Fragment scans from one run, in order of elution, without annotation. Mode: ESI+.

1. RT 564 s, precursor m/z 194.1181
m/z:
194.1187; 135.0428; 168.0817; 155.9762; 177.0799
INTENSITY:
100; 29; 14; 10; 7

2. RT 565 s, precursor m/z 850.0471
m/z:
808.0085; 305.9836; 808.9977; 850.0451; 184.0758; 675.9831; 306.9906; 431.9547; 236.9628; 182.9092; 248.9209; 236.0633; 307.9874; 835.5070
INTENSITY:
100; 57; 46; 44; 31; 29; 15; 15; 12; 11; 11; 11; 11; 11

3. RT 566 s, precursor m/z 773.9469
m/z:
184.0735; 264.2691; 204.0885; 366.1425; 274.0935; 637.5595; 385.2766; 629.5397; 265.2776; 138.0522; 758.5707; 548.5433; 711.5918; 633.5820
INTENSITY:
100; 48; 48; 33; 28; 24; 22; 19; 18; 18; 17; 16; 16; 16

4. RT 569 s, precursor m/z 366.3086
m/z:
184.0751; 264.2698; 357.3036; 265.2733; 86.0985; 185.0766; 357.8015; 186.0838; 124.9995; 284.2925; 82.0715; 109.1015; 267.2655; 224.1630
INTENSITY:
100; 83; 16; 12; 9; 8; 7; 6; 6; 5; 4; 3; 3; 3

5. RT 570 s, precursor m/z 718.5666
m/z:
184.0745; 718.5592; 577.5237; 578.5231; 124.9995; 185.0806; 339.3022
INTENSITY:
100; 14; 8; 5; 4; 4; 2

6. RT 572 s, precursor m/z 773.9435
m/z:
184.0748; 204.0877; 264.2703; 366.1380; 186.0795; 548.5421; 633.5909; 629.5555; 591.5436; 274.0880; 292.1008; 144.0675; 385.2783; 282.2851
INTENSITY:
100; 28; 27; 24; 21; 18; 11; 10; 10; 10; 9; 9; 9; 8

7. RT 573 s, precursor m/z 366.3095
m/z:
184.0752; 264.2709; 265.2745; 357.2986; 357.8040; 125.0000; 83.0863; 109.0973; 327.2524; 135.1194; 117.0931; 284.2999; 86.1017; 317.2983
INTENSITY:
100; 54; 26; 24; 22; 21; 10; 6; 5; 4; 4; 4; 4; 4

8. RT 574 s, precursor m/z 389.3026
m/z:
389.3052; 387.1974; 344.2705; 113.1317; 166.1795; 184.0562; 170.9987; 223.0654; 302.0792; 331.2634; 223.1040; 342.8160; 377.2661; 387.3218
INTENSITY:
100; 23; 5; 5; 4; 4; 4; 4; 4; 3; 3; 3; 3; 3

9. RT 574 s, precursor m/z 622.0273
m/z:
622.0311; 540.0050; 413.9816; 619.3597; 287.9612; 620.3756; 478.0079; 558.0079; 245.9377; 353.9640; 351.9613; 289.9398; 210.9192; 184.9695
INTENSITY:
100; 16; 8; 8; 6; 6; 6; 5; 4; 4; 4; 3; 3; 3

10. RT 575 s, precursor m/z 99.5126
m/z:
97.0107; 88.0048; 93.0562; 96.9410; 97.0901
INTENSITY:
100; 77; 70; 56; 47

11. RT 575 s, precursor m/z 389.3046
m/z:
389.3025; 387.2088; 149.0098; 387.0969; 147.0235; 294.1031; 325.0022; 325.8920; 370.2997; 363.8164; 348.8026; 383.4045; 387.4754
INTENSITY:
100; 14; 6; 4; 4; 4; 4; 4; 4; 3; 3; 2; 2

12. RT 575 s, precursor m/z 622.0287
m/z:
622.0302; 619.3694; 245.9389; 539.9998; 329.9636; 558.0081; 309.9585; 477.9951; 291.2195; 455.9902; 247.9371; 168.9776; 458.0003; 85.1009
INTENSITY:
100; 12; 6; 6; 5; 5; 5; 4; 4; 4; 4; 3; 3; 3

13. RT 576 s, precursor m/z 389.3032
m/z:
389.3047; 387.1998; 149.0230; 87.0530; 275.1178; 235.8932; 371.2127; 184.0763; 195.9477; 387.2780; 387.3305
INTENSITY:
100; 21; 8; 7; 7; 6; 5; 5; 4; 4; 3

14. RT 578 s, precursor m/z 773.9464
m/z:
184.0750; 366.1382; 204.0885; 264.2686; 274.0982; 548.5461; 186.0770; 758.5610; 126.0567; 633.5774; 566.5475; 770.5543; 549.5416; 252.2682
INTENSITY:
100; 51; 47; 35; 33; 24; 21; 20; 16; 16; 15; 14; 12; 12

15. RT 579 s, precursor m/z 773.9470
m/z:
184.0747; 204.0868; 274.0904; 366.1400; 264.2650; 548.5381; 186.0834; 138.0567; 385.2701; 126.0552; 731.4856; 117.0899; 693.9980; 629.5424
INTENSITY:
100; 34; 25; 22; 21; 18; 16; 16; 10; 9; 9; 9; 8; 8

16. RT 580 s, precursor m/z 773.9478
m/z:
184.0746; 274.0941; 264.2725; 204.0895; 292.1064; 144.0681; 282.2813; 186.0798; 366.1461; 549.5499; 629.5491; 548.5538; 126.0536; 710.6012
INTENSITY:
100; 50; 34; 27; 22; 21; 20; 19; 19; 18; 17; 16; 16; 13

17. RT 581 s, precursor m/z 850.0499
m/z:
808.0087; 850.0429; 808.9956; 305.9610; 305.9879; 846.5984; 675.9772; 283.9985; 734.6668; 543.9636; 501.9590; 129.0714; 249.0536; 367.2382
INTENSITY:
100; 22; 17; 14; 11; 9; 9; 8; 8; 8; 8; 7; 7; 7

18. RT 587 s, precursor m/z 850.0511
m/z:
807.9995; 184.0737; 850.0432; 305.9836; 835.4700; 834.4853; 808.9791; 254.9649; 675.9859; 846.4374; 104.1087; 125.0011; 550.2050; 786.5787
INTENSITY:
100; 38; 33; 28; 23; 23; 13; 11; 11; 11; 11; 11; 10; 10

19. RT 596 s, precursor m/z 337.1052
m/z:
337.1095; 146.0782; 241.2637; 249.9070; 296.3274; 335.1493; 149.1330; 203.1095; 335.1745; 162.9058; 308.9059
INTENSITY:
100; 16; 12; 11; 11; 11; 11; 8; 8; 5; 5

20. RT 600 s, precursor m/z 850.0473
m/z:
808.0034; 184.0752; 850.0352; 305.9816; 675.9893; 809.0131; 834.4748; 146.9860; 275.1069; 124.9988; 522.2067; 835.4761; 171.1098; 760.9581
INTENSITY:
100; 39; 23; 18; 15; 14; 11; 10; 9; 8; 8; 8; 7; 7

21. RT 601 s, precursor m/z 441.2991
m/z:
441.2963; 339.1821; 184.0759; 357.1877; 199.0305; 367.2092; 151.0091; 167.0040; 183.0285; 181.0226; 368.1989; 132.9956; 336.0327; 266.0044
INTENSITY:
100; 14; 9; 7; 7; 7; 6; 6; 6; 6; 6; 6; 6; 5

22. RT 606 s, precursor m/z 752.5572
m/z:
184.0733; 752.5532; 367.3211; 361.2750; 390.2801; 362.2770; 615.5713; 611.5438; 164.0089; 570.5225; 749.5915; 368.3318; 709.5244; 750.5327
INTENSITY:
100; 57; 55; 36; 22; 20; 17; 17; 16; 15; 15; 15; 14; 13

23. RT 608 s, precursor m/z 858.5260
m/z:
441.2955; 207.9998; 858.5355; 442.3023; 184.0751; 599.5076; 673.5301; 313.2761; 264.2652; 120.9658; 652.5371; 305.9782; 283.9964; 600.5231
INTENSITY:
100; 90; 76; 39; 37; 35; 22; 17; 17; 16; 16; 13; 13; 13

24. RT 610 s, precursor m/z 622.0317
m/z:
622.0304; 619.3747; 477.9923; 203.1844; 620.3669; 245.9384; 291.9481; 596.6439; 185.9513; 203.9718; 289.9429; 288.9612; 211.9348; 422.2907
INTENSITY:
100; 12; 4; 4; 4; 4; 4; 4; 4; 3; 3; 3; 3; 3

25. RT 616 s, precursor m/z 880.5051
m/z:
695.5012; 696.5031; 880.5170; 184.0756; 876.5320; 305.9792; 877.5463; 878.5825; 782.6404; 602.5895; 794.4930; 693.4834; 793.4772; 131.0856
INTENSITY:
100; 55; 45; 31; 17; 16; 15; 15; 14; 14; 12; 12; 11; 11

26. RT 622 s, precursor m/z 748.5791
m/z:
184.0745; 746.5709; 748.5819; 185.0778; 707.4945; 125.0013; 605.5555; 87.0455; 86.0987; 577.5232
INTENSITY:
100; 15; 15; 9; 5; 4; 4; 3; 2; 2

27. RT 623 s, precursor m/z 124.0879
m/z:
124.0892; 116.9711
INTENSITY:
100; 5

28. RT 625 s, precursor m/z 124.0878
m/z:
124.0870; 116.9753
INTENSITY:
100; 12

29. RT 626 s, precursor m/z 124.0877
m/z:
124.0876; 115.9640
INTENSITY:
100; 3

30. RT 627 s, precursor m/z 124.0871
m/z:
124.0886; 81.0527
INTENSITY:
100; 4

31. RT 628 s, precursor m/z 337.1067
m/z:
337.1078; 304.7325; 317.1336; 212.2029; 335.2088; 280.9778; 285.2646; 207.0994; 318.8581; 326.0612; 320.0975
INTENSITY:
100; 10; 10; 9; 9; 8; 7; 6; 6; 5; 5

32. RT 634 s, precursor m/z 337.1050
m/z:
337.1076; 317.2125; 80.9495; 335.0895; 243.2861; 241.0767; 267.1264; 132.9927; 282.9087
INTENSITY:
100; 12; 12; 11; 9; 9; 8; 8; 6

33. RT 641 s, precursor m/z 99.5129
m/z:
97.0080; 88.0063; 89.0015; 87.9975
INTENSITY:
100; 32; 27; 20

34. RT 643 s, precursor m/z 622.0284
m/z:
622.0289; 619.3661; 475.9951; 540.0184; 620.3484; 125.9943; 589.3917; 620.4469; 158.9713; 351.9601; 618.4315; 391.9794; 395.9875; 293.1977
INTENSITY:
100; 19; 7; 6; 5; 5; 4; 4; 4; 4; 3; 3; 3; 3

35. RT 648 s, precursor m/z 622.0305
m/z:
622.0267; 619.3692; 620.3713; 413.9822; 245.9367; 540.0096; 206.9712; 289.9431; 291.9376; 475.9934; 329.9680; 269.9360; 247.9949; 287.9506
INTENSITY:
100; 19; 7; 6; 5; 5; 4; 4; 4; 4; 4; 4; 3; 3

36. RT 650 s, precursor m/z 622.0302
m/z:
622.0296; 619.3698; 540.0025; 620.3705; 393.9774; 573.3572; 475.9932; 455.9836; 558.0219; 185.9582; 478.0015; 158.1311; 353.9450; 542.9689
INTENSITY:
100; 15; 9; 7; 5; 4; 4; 4; 4; 3; 3; 3; 3; 3

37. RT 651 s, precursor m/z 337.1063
m/z:
337.1049; 269.0836; 277.1748; 292.1163; 169.1207; 239.1286; 291.2123
INTENSITY:
100; 8; 8; 7; 6; 6; 5

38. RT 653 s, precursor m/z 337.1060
m/z:
337.1063; 335.3130; 335.2206; 335.1882; 157.1041; 136.0474; 195.1447; 111.1151; 264.8936; 285.1534; 207.9771; 162.1351; 291.2054; 182.1611
INTENSITY:
100; 18; 11; 8; 8; 7; 7; 7; 7; 6; 6; 6; 6; 5

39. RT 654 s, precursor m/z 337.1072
m/z:
337.1066; 142.9996; 335.2212; 85.1040; 270.8683; 206.9994; 233.1066; 307.9034; 335.1824; 260.9292; 302.7987
INTENSITY:
100; 13; 11; 9; 8; 8; 7; 7; 7; 6; 6

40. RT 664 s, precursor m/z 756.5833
m/z:
184.0746; 367.3229; 146.9812; 185.0798; 365.3063; 753.5742; 368.3291; 754.5801; 125.0004; 615.5687; 573.4763; 698.4814; 754.5157; 390.2766
INTENSITY:
100; 10; 8; 6; 4; 4; 4; 4; 3; 3; 3; 3; 3; 3

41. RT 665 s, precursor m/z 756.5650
m/z:
184.0742; 756.5560; 146.9828; 367.3216; 697.4738; 573.4853; 365.3041; 368.3262; 551.5019; 125.0008; 574.4910; 390.2757; 754.5811; 185.0774
INTENSITY:
100; 30; 14; 11; 6; 5; 4; 4; 4; 4; 4; 3; 3; 3

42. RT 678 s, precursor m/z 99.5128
m/z:
98.0079; 97.0099; 94.9278
INTENSITY:
100; 81; 39

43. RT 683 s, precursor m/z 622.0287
m/z:
622.0293; 619.3719; 540.0038; 620.3705; 269.9406; 455.9786; 248.9807; 87.0436; 620.4381; 333.9576; 291.9475; 331.9568; 352.9442; 215.1477
INTENSITY:
100; 19; 13; 8; 6; 5; 5; 5; 4; 4; 4; 4; 4; 4

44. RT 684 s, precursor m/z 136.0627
m/z:
136.0644; 117.9599
INTENSITY:
100; 11

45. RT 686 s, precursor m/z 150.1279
m/z:
150.1300; 135.1048; 134.0948; 110.0858; 139.9893
INTENSITY:
100; 11; 11; 6; 4

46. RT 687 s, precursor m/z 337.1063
m/z:
337.1069; 335.1184; 335.2046; 203.0168; 137.1295; 91.0536; 158.9661; 321.2570; 133.9738; 158.9838; 141.9942; 330.0073; 296.8896; 332.9086
INTENSITY:
100; 12; 12; 7; 7; 6; 6; 5; 5; 4; 4; 4; 4; 4

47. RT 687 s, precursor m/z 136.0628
m/z:
136.0637; 117.9590; 119.0359
INTENSITY:
100; 13; 11

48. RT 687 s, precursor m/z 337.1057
m/z:
337.1030; 335.1721; 319.2942; 136.0770; 319.1274; 254.9851; 203.1368; 317.1422; 289.1756; 256.8737; 319.2411; 123.1191; 321.0636; 179.0969
INTENSITY:
100; 13; 10; 8; 7; 6; 6; 6; 5; 5; 5; 4; 4; 4

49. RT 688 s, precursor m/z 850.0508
m/z:
808.0006; 850.0503; 808.9960; 782.5671; 203.1304; 87.0425; 783.5865; 451.9673; 233.1739; 146.9801; 847.5894; 247.1754; 283.9997; 577.5173
INTENSITY:
100; 36; 25; 22; 15; 14; 13; 13; 10; 10; 10; 10; 9; 9

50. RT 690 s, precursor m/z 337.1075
m/z:
337.1064; 335.2206; 184.2285; 295.1898; 225.0396; 212.1895; 292.1970; 82.0748; 207.1392; 295.1603; 334.2102; 235.1349; 238.0751; 335.2975
INTENSITY:
100; 27; 17; 13; 12; 10; 9; 8; 8; 8; 8; 8; 8; 8

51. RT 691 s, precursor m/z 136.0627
m/z:
136.0626; 117.9611; 112.9551; 103.0080
INTENSITY:
100; 19; 8; 6

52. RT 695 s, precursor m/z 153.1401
m/z:
153.1394; 125.0867; 135.9247; 121.0913
INTENSITY:
100; 10; 8; 6

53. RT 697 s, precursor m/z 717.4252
m/z:
184.0746; 497.2815; 717.4230; 575.5084; 576.5054; 87.0449; 185.0794; 441.2182; 265.2559; 673.9770; 117.0906; 306.2829; 193.1538; 198.0175
INTENSITY:
100; 30; 23; 18; 10; 9; 4; 4; 3; 3; 3; 3; 3; 3

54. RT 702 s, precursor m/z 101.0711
m/z:
101.0720; 90.0033
INTENSITY:
100; 8

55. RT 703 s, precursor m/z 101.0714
m/z:
101.0708; 98.0080
INTENSITY:
100; 9

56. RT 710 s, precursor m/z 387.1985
m/z:
387.2011; 385.2593; 341.1910; 136.0605; 384.7172; 384.2732; 370.2787; 384.9302; 115.9614; 315.8326; 199.9382; 175.0594; 385.3421; 341.1454
INTENSITY:
100; 55; 32; 10; 10; 9; 7; 7; 7; 6; 5; 5; 5; 5

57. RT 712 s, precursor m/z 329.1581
m/z:
329.1550; 311.2186; 263.8861; 247.8716; 285.9083; 157.1265; 238.9209; 281.9048; 327.2164; 98.9662; 234.8949; 283.1457; 327.1642; 162.9938
INTENSITY:
100; 18; 17; 13; 13; 12; 11; 10; 10; 10; 9; 9; 9; 8

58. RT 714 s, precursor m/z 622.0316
m/z:
622.0281; 619.3651; 620.3771; 540.0103; 87.0434; 618.4120; 200.1240; 413.9811; 607.4037; 515.3305; 81.0323; 573.3652; 244.9263; 619.4657
INTENSITY:
100; 49; 22; 20; 16; 8; 8; 7; 7; 7; 6; 6; 6; 6

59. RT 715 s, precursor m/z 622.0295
m/z:
622.0323; 619.3654; 620.3651; 607.3996; 573.3549; 620.4835; 413.9750; 200.1190; 306.2209; 81.0316; 618.4219; 540.0021; 186.9659; 87.0434
INTENSITY:
100; 59; 20; 13; 9; 9; 8; 8; 7; 7; 7; 7; 6; 6

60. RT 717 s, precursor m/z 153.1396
m/z:
153.1388; 81.0633
INTENSITY:
100; 7

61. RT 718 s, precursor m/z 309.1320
m/z:
309.1358; 259.9445; 163.0018; 123.0572; 138.9080; 290.1962
INTENSITY:
100; 10; 10; 8; 7; 7

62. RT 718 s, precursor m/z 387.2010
m/z:
387.2005; 385.2641; 213.9523; 261.1267; 133.0835; 289.1254; 85.1037; 385.3661; 341.2093; 339.3492; 340.3392; 280.2817
INTENSITY:
100; 25; 7; 7; 6; 6; 5; 5; 4; 4; 4; 3

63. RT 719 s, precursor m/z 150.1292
m/z:
150.1282; 135.1049; 88.0787; 92.9920; 133.0954
INTENSITY:
100; 9; 8; 6; 5

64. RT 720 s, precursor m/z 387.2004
m/z:
387.2014; 385.2583; 385.2258; 341.2024; 349.0056; 80.9453; 247.0957; 340.3707; 371.3158; 219.0353; 339.2295; 149.0976; 248.2593; 284.1485
INTENSITY:
100; 31; 29; 11; 10; 8; 8; 7; 7; 7; 7; 6; 6; 5

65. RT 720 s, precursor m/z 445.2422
m/z:
445.2404; 341.1959; 115.9661; 443.3380; 443.2625; 443.2913; 322.6832; 425.2531; 165.1674; 399.2362; 255.0630; 131.0323; 443.1350; 239.0449
INTENSITY:
100; 25; 13; 12; 11; 11; 10; 10; 9; 9; 9; 7; 6; 6

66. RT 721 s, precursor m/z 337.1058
m/z:
337.1030; 335.2229; 151.0963; 140.1090; 321.2424; 117.9620; 275.2739; 296.0492; 316.9965; 198.1032; 335.1558
INTENSITY:
100; 14; 13; 11; 10; 9; 9; 9; 7; 6; 6

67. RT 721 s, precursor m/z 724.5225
m/z:
184.0752; 724.5333; 361.2752; 721.5955; 364.2659; 362.2809; 583.5112; 185.0749; 721.6505; 101.0745; 720.6018; 705.4747; 365.2697; 484.2872
INTENSITY:
100; 76; 44; 38; 28; 18; 17; 14; 12; 9; 9; 8; 7; 7

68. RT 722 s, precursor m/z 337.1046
m/z:
337.1040; 335.2200; 214.1003; 120.8672; 119.0693; 249.1931; 121.9548; 213.0408; 277.1897; 153.0539; 319.2573; 319.2835; 235.1149; 303.3115
INTENSITY:
100; 28; 13; 11; 10; 10; 9; 9; 9; 9; 8; 8; 8; 8

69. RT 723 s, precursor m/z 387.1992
m/z:
387.2010; 385.2543; 341.2004; 385.1902; 216.9273; 340.7827; 339.3540; 361.8141; 218.9175; 331.2087; 370.1973; 296.2095; 385.4406; 322.9621
INTENSITY:
100; 70; 33; 17; 11; 11; 10; 9; 8; 8; 7; 7; 6; 6

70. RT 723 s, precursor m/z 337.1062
m/z:
337.1063; 107.0958; 329.9663; 174.9864; 335.2219; 268.9667; 296.1577; 335.1786; 206.0847
INTENSITY:
100; 11; 10; 9; 8; 6; 5; 4; 4

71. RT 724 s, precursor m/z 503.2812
m/z:
503.2841; 457.2691; 501.3392; 277.1021; 396.9182; 87.0478; 155.0368; 197.1158; 163.0159; 107.0508; 393.1423; 399.2196; 433.0227; 501.4261
INTENSITY:
100; 16; 13; 9; 8; 8; 8; 6; 6; 6; 5; 5; 5; 5

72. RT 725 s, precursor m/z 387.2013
m/z:
387.2017; 385.2547; 175.1574; 136.0561; 133.0445; 185.0584; 339.3462; 385.2170; 346.9967; 160.0350; 216.9199; 384.2631; 260.9464; 338.9917
INTENSITY:
100; 78; 7; 7; 7; 6; 6; 6; 5; 5; 5; 5; 5; 5

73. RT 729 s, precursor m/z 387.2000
m/z:
387.2009; 385.2569; 385.2961; 283.1587; 304.9774; 341.1970; 384.7094; 349.9774; 111.1170; 323.1771; 385.1173; 385.1873; 220.0592; 267.0026
INTENSITY:
100; 33; 28; 10; 8; 8; 6; 6; 5; 5; 5; 5; 4; 4

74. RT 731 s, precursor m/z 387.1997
m/z:
387.1989; 385.2578; 385.2938; 341.9032; 241.1107; 272.1531; 79.0540; 385.2271; 339.3352; 267.0968; 217.1016; 332.0890; 343.9865; 385.2112
INTENSITY:
100; 58; 24; 10; 9; 9; 9; 9; 8; 7; 7; 7; 7; 7

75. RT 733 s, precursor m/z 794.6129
m/z:
794.6125; 264.2700; 780.6301; 605.5527; 606.5641; 791.5564; 618.5817; 600.5755; 184.0757; 790.5388; 747.4848; 252.2695; 792.0311; 265.2726
INTENSITY:
100; 31; 12; 10; 9; 8; 8; 6; 6; 5; 5; 4; 4; 4

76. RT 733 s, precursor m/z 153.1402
m/z:
153.1404; 124.0878; 109.1006; 136.9247
INTENSITY:
100; 11; 6; 5

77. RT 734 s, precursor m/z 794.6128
m/z:
794.6119; 264.2705; 780.6365; 184.0749; 619.5779; 600.5703; 618.5884; 791.5287; 252.2751; 605.5552; 747.4931; 606.5550; 479.3392; 588.5674
INTENSITY:
100; 23; 14; 12; 9; 8; 8; 8; 7; 7; 6; 5; 4; 4

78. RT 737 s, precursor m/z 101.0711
m/z:
101.0730; 95.6180; 98.0081
INTENSITY:
100; 11; 10

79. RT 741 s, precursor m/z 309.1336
m/z:
309.1331; 80.9469; 261.9900; 82.9483; 153.1636; 189.0488; 111.0415; 251.2825; 154.0949; 83.0859; 171.1165; 307.2603; 116.1030; 269.1060
INTENSITY:
100; 21; 13; 13; 11; 11; 11; 10; 9; 8; 8; 8; 8; 8

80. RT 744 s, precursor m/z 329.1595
m/z:
329.1595; 210.0977; 263.8933; 289.1006; 181.0660; 267.8804; 284.8158; 248.9033; 165.1671; 281.9156; 224.8652; 80.9499; 255.9160; 162.0698
INTENSITY:
100; 14; 12; 12; 11; 10; 10; 10; 9; 9; 9; 8; 8; 7

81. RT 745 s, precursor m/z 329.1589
m/z:
329.1603; 327.2208; 240.8723; 262.8966; 239.8768; 193.0231; 283.1484; 158.9668; 133.1044; 138.9792; 236.9006; 327.2732; 82.9463; 90.9777
INTENSITY:
100; 17; 17; 14; 13; 13; 11; 11; 10; 10; 10; 9; 9; 9

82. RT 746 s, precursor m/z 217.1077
m/z:
217.1039; 80.9483; 151.9440; 153.9375; 133.9308; 157.1445; 176.0978; 159.0668; 161.9398; 174.9553; 158.9517; 172.1890; 192.9586
INTENSITY:
100; 17; 15; 13; 10; 10; 9; 7; 7; 7; 7; 6; 4

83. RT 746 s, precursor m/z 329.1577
m/z:
329.1592; 281.9080; 262.8990; 235.9077; 263.8979; 118.9679; 207.1347; 301.1866; 283.1476; 81.0672; 170.9984; 158.9635; 327.1960; 265.8865
INTENSITY:
100; 12; 11; 10; 10; 9; 8; 8; 8; 8; 8; 7; 7; 7

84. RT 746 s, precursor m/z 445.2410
m/z:
445.2426; 443.3344; 443.2790; 399.2380; 353.7522; 107.9662; 121.9029; 203.0188; 260.9492; 280.0676; 442.1816; 404.1799; 243.1851; 296.8865
INTENSITY:
100; 25; 10; 8; 6; 6; 6; 5; 5; 5; 4; 4; 4; 4

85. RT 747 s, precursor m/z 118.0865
m/z:
118.0881; 99.9704; 104.9416
INTENSITY:
100; 5; 5

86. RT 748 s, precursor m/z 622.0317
m/z:
622.0300; 619.3718; 620.3751; 573.3582; 269.9368; 618.9236; 618.5823; 267.9431; 558.0198; 438.1580; 619.2492; 619.8483; 578.9777; 291.7434
INTENSITY:
100; 99; 50; 16; 10; 9; 9; 8; 7; 7; 6; 6; 6; 6

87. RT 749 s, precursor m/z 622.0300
m/z:
622.0232; 619.3681; 620.3732; 267.9419; 574.3564; 266.9272; 534.2579; 273.1618; 517.3368; 552.9810; 333.1950; 516.3156; 538.4435; 291.9492
INTENSITY:
100; 43; 29; 13; 7; 7; 6; 5; 5; 5; 5; 4; 4; 4

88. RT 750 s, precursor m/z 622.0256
m/z:
622.0287; 619.3652; 620.3702; 182.9687; 227.9271; 353.3820; 573.3626; 539.9963; 593.3674; 620.3186; 618.5611; 272.9455; 281.1190; 190.8991
INTENSITY:
100; 62; 19; 6; 6; 6; 5; 5; 5; 5; 5; 5; 5; 4

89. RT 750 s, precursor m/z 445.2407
m/z:
445.2413; 443.3375; 443.2926; 89.0158; 133.1015; 401.0907; 153.0867; 341.1965; 302.9476; 213.0043; 279.9439; 167.0429; 80.9476; 226.9507
INTENSITY:
100; 21; 12; 5; 4; 4; 4; 4; 4; 3; 3; 3; 3; 3

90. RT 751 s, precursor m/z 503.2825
m/z:
503.2845; 501.3493; 501.2999; 500.2800; 115.9620; 163.0020; 338.9139; 210.1173; 400.2465; 186.8248; 465.9759; 472.7082; 458.2943; 482.9970
INTENSITY:
100; 17; 6; 5; 4; 4; 4; 4; 4; 4; 4; 4; 3; 3

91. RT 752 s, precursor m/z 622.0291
m/z:
622.0283; 619.3660; 620.3766; 573.3549; 540.0114; 618.9297; 515.3342; 269.9258; 574.3522; 237.1280; 203.9728; 455.9856; 155.1197; 274.9263
INTENSITY:
100; 86; 28; 14; 11; 8; 7; 6; 6; 6; 6; 5; 5; 5

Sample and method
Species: Mus musculus
Acquired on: Bruker impact HD (Q-TOF)
Study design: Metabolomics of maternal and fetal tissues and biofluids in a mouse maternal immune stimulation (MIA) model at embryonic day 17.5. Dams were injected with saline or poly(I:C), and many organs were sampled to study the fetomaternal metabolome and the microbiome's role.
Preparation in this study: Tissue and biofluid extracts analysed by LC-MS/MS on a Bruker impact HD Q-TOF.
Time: embryonic day 17.5
Material: maternal brain
Treatment: poly(I:C) (maternal immune stimulation)
Data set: Maternal and fetal metabolites during MIA (mouse) E17.5
Tags: Microbiome, pregnancy, fetomaternal
